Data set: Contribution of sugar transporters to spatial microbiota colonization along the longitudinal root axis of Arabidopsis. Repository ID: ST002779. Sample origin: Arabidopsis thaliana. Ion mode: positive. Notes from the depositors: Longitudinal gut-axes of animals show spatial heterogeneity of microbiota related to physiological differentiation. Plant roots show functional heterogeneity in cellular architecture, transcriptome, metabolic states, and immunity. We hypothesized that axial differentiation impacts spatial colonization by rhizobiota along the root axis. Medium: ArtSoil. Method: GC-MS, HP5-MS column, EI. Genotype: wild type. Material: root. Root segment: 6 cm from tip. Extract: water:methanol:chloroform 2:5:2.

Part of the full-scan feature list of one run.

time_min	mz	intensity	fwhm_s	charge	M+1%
5.24	77.020	2.5e5	14	-	-
5.24	184.035	1.4e5	1	1	11
5.24	134.040	1.2e5	2	1	10
5.24	214.045	5.5e4	1	1	11
5.24	78.024	3.4e4	42	-	-
5.26	73.045	6.9e5	1	-	-
5.26	200.067	4.3e5	1	1	12
5.26	68.993	9.2e4	20	-	-
5.26	89.040	6.6e4	1	1	11
5.26	74.046	6.6e4	1	-	-
5.26	108.023	5.8e4	1	-	-
5.26	80.031	5.1e4	1	-	-
5.26	146.078	4.5e4	9	-	-
5.26	88.055	4.3e4	1	-	-
5.26	199.047	3.7e4	1	-	-
5.26	76.024	2.9e4	22	-	-
5.26	86.040	2.8e4	11	-	-
5.26	75.025	3.7e5	22	-	-
5.28	148.064	3.3e4	18	-	-
5.29	265.013	1.2e5	1	1	26
5.29	207.028	3.7e4	1	1	21
5.29	191.001	3.7e4	2	-	-
5.29	192.980	3.7e4	1	-	-
5.29	281.045	7.0e5	1	1	28
5.29	221.079	2.7e5	1	1	23
5.29	248.982	6.5e4	1	-	-
5.29	263.105	4.4e4	1	1	28
5.29	133.014	3.6e4	1	-	-
5.30	79.040	1.4e5	111	-	-
5.46	113.051	3.4e5	1	1	9
5.46	128.073	2.8e4	1	-	-
5.52	281.046	3.4e4	1	1	27
5.56	89.038	6.4e4	1	1	8
5.56	74.044	4.2e4	1	-	-
5.57	104.050	4.5e4	1	1	9
5.75	102.034	1.0e5	1	1	9
5.75	175.097	4.6e4	1	1	12
5.82	152.048	2.1e5	1	1	13
5.83	166.063	3.8e4	1	-	-
5.85	295.096	6.4e4	2	1	31
